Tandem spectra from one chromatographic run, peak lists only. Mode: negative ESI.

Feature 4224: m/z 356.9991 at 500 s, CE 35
92.9955:24 116.9955:22 120.9902:25 140.9963:14 142.9921:17 154.9919:20 161.0028:22 192.9887:14 202.9926:19 204.9888:42 208.9835:12 220.9836:16 228.9890:19 229.0082:15 232.9838:28 240.9891:45 248.9956:15 252.9900:20 256.9840:30 257.0020:16 266.9857:42 268.9836:61 272.9951:17 276.9892:65 277.0083:20 288.9901:37 290.9858:18 292.9832:13 296.9783:32 296.9956:81 297.0151:19 316.9836:100 317.0023:54 336.9899:62 337.0089:35 356.9971:72

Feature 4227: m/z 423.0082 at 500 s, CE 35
92.9954:7 228.9890:13 246.9989:7 248.9954:12 256.9835:9 266.9859:17 268.9836:7 274.9931:8 276.9893:9 278.9854:100 282.9987:5 292.9835:5 294.9804:6 294.9982:5 296.9958:7 298.9920:71 302.9871:8 303.0056:6 306.9802:5 312.9903:5 314.9863:26 316.9829:12 317.0014:5 318.9982:25 322.9750:6 322.9938:12 334.9928:6 339.0044:6 342.9804:35 343.0005:9 343.0193:5 362.9871:24 363.0072:6 382.9930:19 403.0001:18 423.0063:17

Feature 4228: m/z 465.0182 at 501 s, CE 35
146.9229:23 240.9887:17 252.9888:57 261.0135:24 266.9857:20 268.9834:21 272.9948:43 280.9834:47 281.0197:32 288.9892:24 290.9854:56 296.9953:19 300.9896:100 301.0258:18 304.9836:21 306.9801:21 316.9836:22 318.9804:46 320.9956:59 324.9897:31 336.9897:25 338.9856:30 340.9818:41 341.0022:48 344.9961:35 356.9770:27 361.0081:34 364.9826:31 365.0029:24 376.9822:26 378.9993:16 384.9701:22 384.9903:22 404.9773:41 424.9841:32 465.0168:35

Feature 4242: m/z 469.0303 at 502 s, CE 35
112.9851:17 252.9892:12 264.9888:64 266.9852:12 276.9896:11 278.9861:20 284.9949:99 290.9856:12 292.9838:18 300.9894:18 302.9861:20 305.0013:100 312.9901:10 314.9852:12 316.9827:13 318.9803:11 320.9955:23 322.9916:19 323.0123:10 324.9888:11 325.0074:67 328.9843:22 340.9825:32 341.0021:11 342.9806:12 344.9769:17 345.0139:38 348.9904:29 360.9886:12 368.9768:43 368.9970:30 380.9769:12 388.9824:22 389.0034:27 408.9896:34 428.9777:13

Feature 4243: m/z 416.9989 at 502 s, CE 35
216.9889:17 228.9892:22 240.9886:24 244.9838:18 248.9951:16 252.9893:44 264.9896:18 266.9858:18 268.9838:20 269.0019:20 272.9782:18 272.9950:68 288.9891:41 290.9854:100 293.0015:40 296.9784:14 296.9961:15 306.9801:17 308.9951:24 310.9923:13 312.9903:14 313.0081:25 316.9839:40 317.0033:18 328.9827:42 329.0020:18 332.9768:14 336.9905:50 337.0098:17 356.9773:95 356.9969:49 376.9830:60 377.0034:31 396.9888:42 397.0107:22 416.9942:23

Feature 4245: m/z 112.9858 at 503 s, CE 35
68.9954:100 112.9851:3

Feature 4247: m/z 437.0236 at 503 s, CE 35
216.9885:14 240.9888:15 248.9966:10 252.9886:58 260.9957:9 264.9892:10 266.9856:21 268.9834:10 272.9947:100 288.9890:25 289.0079:9 290.9852:50 291.0047:10 292.9836:10 293.0010:75 304.9813:9 306.9805:13 308.9952:21 310.9916:15 313.0074:46 316.9841:23 328.9823:30 329.0020:11 332.9764:9 333.0134:10 336.9898:34 337.0091:9 348.9886:9 356.9768:42 356.9968:34 376.9825:44 377.0031:25 396.9888:39 397.0129:11 417.0177:13 437.0214:16

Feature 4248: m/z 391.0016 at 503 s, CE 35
116.9954:7 175.0148:4 178.9922:5 214.9930:5 216.9886:17 218.9872:5 226.9923:4 242.9861:6 244.9835:6 246.9988:4 254.9859:10 262.9929:8 264.9889:14 266.9855:100 270.9813:4 282.9811:4 282.9988:7 284.9952:5 286.9916:41 290.9867:14 291.0056:6 302.9860:36 304.9827:17 305.0006:4 306.9984:14 310.9751:5 310.9943:11 311.0121:5 322.9923:8 330.9807:38 331.0005:9 331.0182:5 350.9866:34 351.0069:6 370.9933:25 390.9999:27

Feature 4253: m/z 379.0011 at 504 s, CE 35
68.9956:6 96.9596:8 174.9554:8 183.0121:15 202.9923:6 222.9982:9 226.9930:6 228.9891:6 234.9984:6 240.9890:11 250.9927:18 252.9890:20 255.0044:7 268.9838:12 270.9986:20 272.9955:11 275.0104:6 278.9876:13 279.0060:9 288.9899:13 290.9856:78 292.9830:11 294.9806:7 298.9937:21 299.0117:9 310.9926:15 311.1683:100 318.9806:92 319.0002:27 319.0178:6 338.9868:87 339.0065:16 358.9714:7 358.9930:60 359.0129:8 378.9991:70

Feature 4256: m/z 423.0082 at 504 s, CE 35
92.9955:6 216.9888:5 228.9889:6 234.9983:5 246.9990:8 248.9950:10 254.9862:6 255.0051:5 256.9838:10 264.9893:7 266.9857:13 268.9834:5 274.9926:11 276.9886:8 278.9854:100 292.9846:5 294.9989:5 296.9959:11 298.9920:68 302.9871:10 303.0059:6 314.9860:23 315.0052:5 316.9831:15 318.9984:30 322.9751:5 322.9939:13 334.9922:8 339.0049:10 342.9807:30 343.0001:8 362.9872:29 363.0070:7 382.9934:21 402.9995:16 423.0065:17

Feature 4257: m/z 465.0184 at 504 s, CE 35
102.9333:17 146.9231:28 241.0080:16 252.9888:60 261.0138:32 268.9833:24 272.9951:52 276.9894:23 280.9836:67 281.0015:18 281.0199:30 288.9894:22 290.9860:46 296.9959:17 300.9900:100 316.9838:20 318.9803:57 320.9962:80 324.9899:31 328.9824:20 336.9897:28 338.9867:41 340.9823:34 341.0025:64 344.9959:44 356.9772:35 361.0095:30 364.9836:39 365.0027:32 376.9813:19 384.9708:23 384.9897:22 404.9773:34 424.9842:46 444.9858:19 445.0132:23

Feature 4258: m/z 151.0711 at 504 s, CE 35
50.0810:3 86.0510:38 88.0667:99 106.0772:100 133.0593:4 151.0703:41

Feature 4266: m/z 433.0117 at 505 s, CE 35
216.9885:21 228.9886:28 240.9888:70 249.0130:22 256.9832:38 260.9947:25 264.9889:35 266.9855:27 268.9832:96 269.0196:23 276.9885:34 278.9853:33 281.0006:22 284.9950:31 288.9892:100 292.9832:31 304.9834:36 306.9801:75 308.9957:69 312.9899:57 316.9824:21 324.9894:39 326.9852:21 328.9815:45 329.0023:41 332.9956:70 352.9828:75 353.0021:41 364.9824:31 372.9691:22 372.9889:40 373.0093:31 392.9770:46 392.9977:31 412.9826:31 433.0148:22

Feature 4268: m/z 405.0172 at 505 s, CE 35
204.9891:17 228.9895:17 238.9927:13 240.9890:100 248.9956:10 254.9859:33 256.9830:11 258.9994:14 260.9951:91 266.9854:17 268.9840:11 274.9936:10 276.9889:37 278.9857:56 279.0038:12 281.0013:100 284.9964:13 296.9952:29 298.9924:13 301.0077:34 304.9840:41 316.9830:34 317.0015:11 318.9806:13 320.9778:11 321.0146:11 324.9900:77 325.0095:10 344.9772:55 344.9965:63 345.0172:12 364.9829:58 365.0031:30 384.9887:32 385.0102:23 405.0148:29

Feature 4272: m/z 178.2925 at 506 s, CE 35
53.0691:16 72.9460:18 92.9955:100 111.0048:25 130.9921:27 138.9991:21 158.9871:34 159.0062:20 175.0744:18

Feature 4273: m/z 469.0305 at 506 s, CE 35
112.9852:12 216.9887:13 264.9884:75 266.9852:16 276.9880:11 278.9854:17 284.9947:81 300.9892:25 302.9854:34 305.0011:100 314.9857:13 316.9823:16 320.9956:20 322.9921:17 324.9885:12 325.0073:73 328.9841:18 340.9825:35 341.0023:11 342.9791:12 344.9768:17 345.0135:34 348.9896:36 352.9816:11 360.9895:12 362.9861:12 364.9819:11 368.9766:53 368.9968:22 388.9828:36 389.0038:20 408.9886:20 409.0115:17 428.9968:18 448.9854:18 449.0241:11

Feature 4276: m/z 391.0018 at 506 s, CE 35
116.9955:5 216.9886:20 226.9933:5 234.9981:6 242.9870:7 254.9860:11 262.9930:6 264.9892:13 266.9855:100 270.9980:5 282.9811:5 282.9991:8 284.9795:5 284.9966:6 286.9917:49 290.9865:11 291.0046:5 302.9857:34 303.0056:8 304.9826:33 305.0013:5 306.9805:5 306.9989:13 310.9755:6 310.9937:14 311.0123:7 322.9927:10 324.9896:8 330.9806:33 331.0001:13 350.9866:39 351.0070:11 370.9732:12 370.9933:21 371.0136:4 390.9998:32

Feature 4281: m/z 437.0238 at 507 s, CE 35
108.9902:9 112.9852:9 216.9887:14 240.9888:14 252.9887:66 264.9879:13 266.9853:29 268.9837:9 272.9946:100 286.9923:9 288.9887:25 290.9852:60 292.9832:10 293.0009:77 302.9852:10 306.9802:16 308.9952:28 310.9937:10 313.0074:54 316.9838:21 317.0023:10 328.9824:31 329.0019:9 330.9799:16 333.0139:17 336.9894:43 337.0098:9 348.9894:12 356.9762:46 356.9961:38 357.0172:10 376.9823:42 377.0027:24 396.9888:41 416.9952:18 437.0215:19

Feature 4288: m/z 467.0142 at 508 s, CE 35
252.9892:21 258.9982:20 262.9926:29 266.9859:28 282.9992:25 290.9857:38 292.9836:20 298.9917:36 300.9894:38 302.9853:75 314.9857:20 318.9802:29 318.9992:22 320.9960:36 322.9917:100 323.0116:25 326.9859:22 330.9797:21 338.9855:61 340.9818:79 341.0027:25 342.9977:67 346.9940:24 358.9920:31 360.9876:20 363.0052:19 366.9800:61 378.9790:25 386.9864:69 398.9863:21 406.9707:35 406.9932:55 426.9779:39 427.0029:29 446.9865:43 467.0128:40

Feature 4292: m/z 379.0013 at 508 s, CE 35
96.9598:7 183.0119:14 202.9922:8 210.9992:6 214.9921:7 226.9934:6 240.9889:8 250.9931:14 252.9890:18 255.0046:7 258.9983:8 268.9836:11 270.9990:12 272.9944:10 278.9877:19 279.0047:8 288.9902:7 290.9854:73 291.0042:13 292.9824:9 293.0012:8 294.9805:7 294.9987:7 298.9934:21 299.0110:8 310.9927:11 311.1683:100 318.9806:82 319.0001:17 330.9804:7 338.9865:67 339.0063:19 358.9720:7 358.9930:53 359.0136:13 378.9993:68

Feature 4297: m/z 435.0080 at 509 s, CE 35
170.9868:20 216.9886:24 228.9893:18 240.9889:38 244.9832:18 250.9934:23 258.9990:19 266.9859:44 268.9836:28 270.9990:25 278.9849:33 286.9926:25 288.9886:26 290.9852:96 291.0050:30 298.9911:18 306.9795:43 306.9995:26 308.9957:22 310.9920:62 314.9864:27 315.0053:18 326.9853:86 328.9818:74 330.9977:42 334.9744:19 334.9932:40 346.9915:38 354.9799:64 354.9998:28 374.9858:100 394.9721:48 394.9926:56 414.9789:30 415.0016:31 435.0072:47

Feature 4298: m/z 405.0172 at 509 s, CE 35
92.9953:19 204.9894:11 231.0042:10 240.9888:88 252.9887:12 254.9854:29 260.9949:100 266.9856:14 268.9833:18 276.9886:41 278.9854:43 279.0041:12 281.0009:95 284.9961:16 285.0142:11 296.9953:35 297.0141:11 298.9924:12 300.9908:13 301.0077:25 304.9835:42 305.0031:17 316.9827:34 317.0021:13 318.9797:12 320.9954:9 321.0141:12 324.9899:58 336.9895:12 344.9769:46 344.9964:47 364.9824:59 365.0028:37 384.9883:25 385.0091:27 405.0156:31

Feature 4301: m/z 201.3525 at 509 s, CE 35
76.9661:5 99.9254:15 104.9958:7 116.9280:100 132.9902:13 139.1124:8 152.9965:6 160.9849:9 180.9907:8 181.0074:6

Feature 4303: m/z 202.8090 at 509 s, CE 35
62.9692:9 116.9953:100 117.9285:17 118.9407:9 143.9659:9 154.9923:26 182.9870:56 183.0051:10

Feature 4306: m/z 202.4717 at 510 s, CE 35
60.0896:7 62.9104:8 77.8866:7 81.0709:7 99.9255:16 116.9282:100 116.9954:85 117.9285:13 154.9922:31 182.9872:56 196.1828:7

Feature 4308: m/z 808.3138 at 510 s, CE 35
98.9055:35 112.9853:62 116.9280:52 146.8097:49 148.9262:49 149.9726:47 194.8263:72 255.2330:100 389.9911:70 559.5956:71 633.1241:76 759.6533:70

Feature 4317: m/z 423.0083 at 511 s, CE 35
92.9955:5 116.9955:6 174.8638:6 204.9887:5 216.9887:6 246.9984:6 248.9949:10 256.9840:6 266.9858:15 268.9832:5 274.9933:10 276.9894:6 278.9853:100 290.9855:6 294.9811:5 294.9990:7 298.9920:73 302.9870:8 314.9858:28 315.0050:6 316.9827:22 317.0015:5 318.9984:33 322.9936:10 334.9924:12 339.0046:12 342.9805:35 343.0000:11 354.9780:5 362.9868:31 363.0069:7 382.9727:9 382.9931:28 402.9791:12 403.0006:12 423.0057:24

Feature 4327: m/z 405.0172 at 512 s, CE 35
92.9956:10 204.9884:14 228.9895:19 238.9930:12 240.9888:84 254.9853:32 260.9948:87 264.9891:11 266.9864:13 268.9839:16 276.9889:40 278.9851:39 280.9842:14 281.0009:100 284.9959:15 290.9856:14 296.9947:24 298.9923:13 301.0075:40 304.9836:37 305.0021:10 316.9828:31 317.0014:14 318.9795:14 320.9766:12 321.0140:11 324.9898:76 325.0099:15 336.9888:12 344.9768:52 344.9963:52 364.9820:59 365.0026:33 384.9881:31 385.0091:28 405.0165:24

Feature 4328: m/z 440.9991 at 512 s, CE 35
216.9886:12 252.9892:11 264.9884:16 266.9854:46 268.9832:12 272.9959:13 277.0076:11 284.9957:12 288.9896:10 292.9832:16 293.0017:12 294.9804:11 296.9948:12 300.9900:11 302.9860:10 304.9830:10 312.9899:21 314.9859:34 316.9825:100 320.9769:12 320.9951:23 321.0148:12 332.9958:18 334.9934:10 336.9887:38 340.9838:26 341.0024:21 352.9825:39 360.9899:23 361.0291:11 372.9897:16 380.9771:44 380.9978:17 400.9830:59 420.9890:26 440.9957:48

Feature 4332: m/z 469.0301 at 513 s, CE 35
264.9886:62 266.9854:17 276.9892:11 278.9859:19 284.9949:97 290.9851:12 292.9834:10 298.9921:10 300.9900:19 302.9856:30 305.0013:100 314.9861:16 316.9828:13 318.9803:11 320.9953:27 322.9921:11 325.0075:67 328.9839:16 338.9855:10 340.9825:30 341.0024:12 342.9789:11 342.9995:11 344.9771:17 345.0138:37 348.9898:31 360.9881:10 364.9821:18 365.0206:10 368.9767:39 368.9965:27 380.9758:10 388.9829:39 389.0039:19 408.9890:38 428.9959:24

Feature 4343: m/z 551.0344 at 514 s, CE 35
202.9932:17 216.9894:20 231.0052:18 270.9986:24 296.9968:20 306.9799:18 314.9863:22 316.9811:21 318.9812:17 324.9902:20 326.9853:96 340.9826:17 343.0182:17 346.9921:100 352.9811:15 354.9796:21 360.9887:21 362.9863:31 364.9815:48 366.9980:77 374.9855:19 376.9811:19 387.0048:52 390.9791:29 400.9808:15 402.9771:23 407.0101:42 410.9855:46 427.0196:20 430.9962:25 451.0020:28 470.9892:18 470.9981:17 490.9927:21 511.0145:20 531.0258:24

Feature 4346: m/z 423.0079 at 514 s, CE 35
116.9953:5 180.9894:6 216.9887:6 228.9894:11 246.9979:6 248.9950:12 266.9854:15 274.9929:10 276.9894:9 278.9853:100 292.9835:6 294.9995:10 296.9949:7 298.9918:87 302.9872:9 303.0054:5 312.9903:6 314.9856:26 315.0057:7 316.9825:19 317.0012:5 318.9982:38 322.9933:13 332.9962:5 334.9923:11 339.0051:11 342.9804:45 342.9999:8 343.0187:6 362.9864:39 363.0057:6 382.9729:12 382.9928:33 402.9771:11 402.9991:18 423.0057:29

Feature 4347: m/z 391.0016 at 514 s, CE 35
92.9954:6 116.9955:6 216.9884:18 234.9988:6 238.9930:6 242.9869:10 244.9834:7 246.9977:6 252.9887:6 254.9862:11 262.9924:9 264.9886:12 266.9852:100 282.9800:6 282.9984:10 284.9943:5 286.9916:49 290.9870:19 291.0045:6 302.9854:36 303.0045:8 304.9822:46 306.9801:6 306.9978:10 310.9751:7 310.9933:21 322.9914:13 323.0113:6 330.9806:43 330.9998:19 350.9861:48 351.0066:13 370.9727:11 370.9925:27 371.0130:8 390.9993:46

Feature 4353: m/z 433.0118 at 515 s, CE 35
202.9924:23 222.9984:20 228.9890:21 240.9888:86 256.9836:24 260.9952:36 264.9889:28 266.9860:24 268.9834:92 276.9887:25 278.9852:31 281.0008:20 284.9949:22 288.9897:100 292.9836:22 296.9959:24 304.9836:33 306.9798:46 308.9960:69 312.9899:42 316.9826:23 324.9897:32 326.9856:26 328.9823:39 329.0022:47 332.9955:63 349.0090:23 352.9827:80 353.0025:49 364.9806:22 372.9895:66 373.0093:32 392.9766:51 392.9971:40 412.9838:39 433.0120:40

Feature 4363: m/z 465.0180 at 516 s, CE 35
102.9334:15 146.9230:21 204.9886:13 234.9983:15 252.9891:49 261.0140:15 272.9950:36 280.9836:54 281.0192:14 288.9895:20 290.9854:30 296.9960:14 298.9929:14 300.9899:100 301.0263:13 316.9843:16 318.9806:24 320.9962:71 324.9896:22 336.9895:13 338.9863:21 340.9825:30 341.0027:51 344.9958:25 345.0164:14 356.9767:17 360.9877:16 361.0092:16 364.9826:36 365.0025:25 376.9821:28 384.9905:42 404.9762:25 404.9983:16 424.9838:25 444.9901:16

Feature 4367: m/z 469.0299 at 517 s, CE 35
112.9853:10 264.9888:60 266.9856:19 278.9853:21 282.9990:9 284.9950:86 290.9863:11 298.9937:12 300.9904:11 302.9859:22 305.0016:100 316.9826:16 320.9955:22 322.9925:12 325.0075:62 328.9839:16 332.9967:10 339.0062:10 340.9826:26 341.0031:12 342.9815:15 344.9771:19 345.0136:32 348.9902:33 360.9897:11 364.9826:14 365.0212:13 368.9765:22 368.9968:30 380.9751:10 388.9837:35 389.0072:10 408.9894:25 428.9966:17 449.0245:12 469.0268:15

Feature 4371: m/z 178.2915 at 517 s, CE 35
68.9955:30 92.9953:100 111.0048:26 130.9922:30 132.9547:15 134.9138:21 152.1197:18 158.9872:32 159.0058:22

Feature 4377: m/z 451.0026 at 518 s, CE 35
116.9281:39 240.9886:33 246.9982:36 260.9946:16 264.9892:20 266.9859:24 267.0042:55 278.9856:54 282.9984:17 287.0104:58 298.9926:19 302.9861:39 306.9804:100 307.0172:41 314.9858:23 322.9934:20 324.9902:16 326.9864:57 327.0225:16 330.9796:29 330.9997:21 342.9791:24 344.9766:20 346.9925:43 350.9861:63 351.0060:19 362.9862:20 366.9784:19 370.9920:36 371.0128:16 390.9795:42 391.0005:28 410.9858:24 411.0084:21 430.9921:21 450.9999:23

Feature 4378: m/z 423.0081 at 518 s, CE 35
112.9852:5 116.9957:6 204.9885:4 228.9887:10 248.9955:8 254.9866:6 266.9856:12 274.9934:7 276.9886:6 278.9853:100 290.9855:7 292.9833:7 294.9988:5 296.9957:5 298.9920:72 302.9864:8 303.0048:6 314.9861:29 315.0054:5 316.9827:21 317.0013:6 318.9800:5 318.9984:31 322.9938:7 334.9927:10 336.9890:5 339.0051:7 342.9805:24 343.0002:12 362.9869:28 363.0067:7 382.9726:8 382.9933:24 402.9786:12 403.0002:18 423.0063:22

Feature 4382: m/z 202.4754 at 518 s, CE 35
99.0048:8 99.9255:20 100.9334:7 103.9161:6 107.0240:6 115.1199:6 116.9283:100 116.9954:77 117.9284:20 152.9961:7 154.9924:21 182.9871:29 200.8429:7

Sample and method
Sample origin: Homo sapiens
MS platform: Thermo Orbitrap Fusion Lumos Tribrid
Preparation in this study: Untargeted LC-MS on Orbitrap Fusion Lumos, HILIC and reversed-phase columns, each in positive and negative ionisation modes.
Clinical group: leukemia
Material: pre-infusion CD19 CAR-T cells
Method: reversed-phase negative mode
Run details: sample source: CAR-T cells; outcome: Long term responders
Data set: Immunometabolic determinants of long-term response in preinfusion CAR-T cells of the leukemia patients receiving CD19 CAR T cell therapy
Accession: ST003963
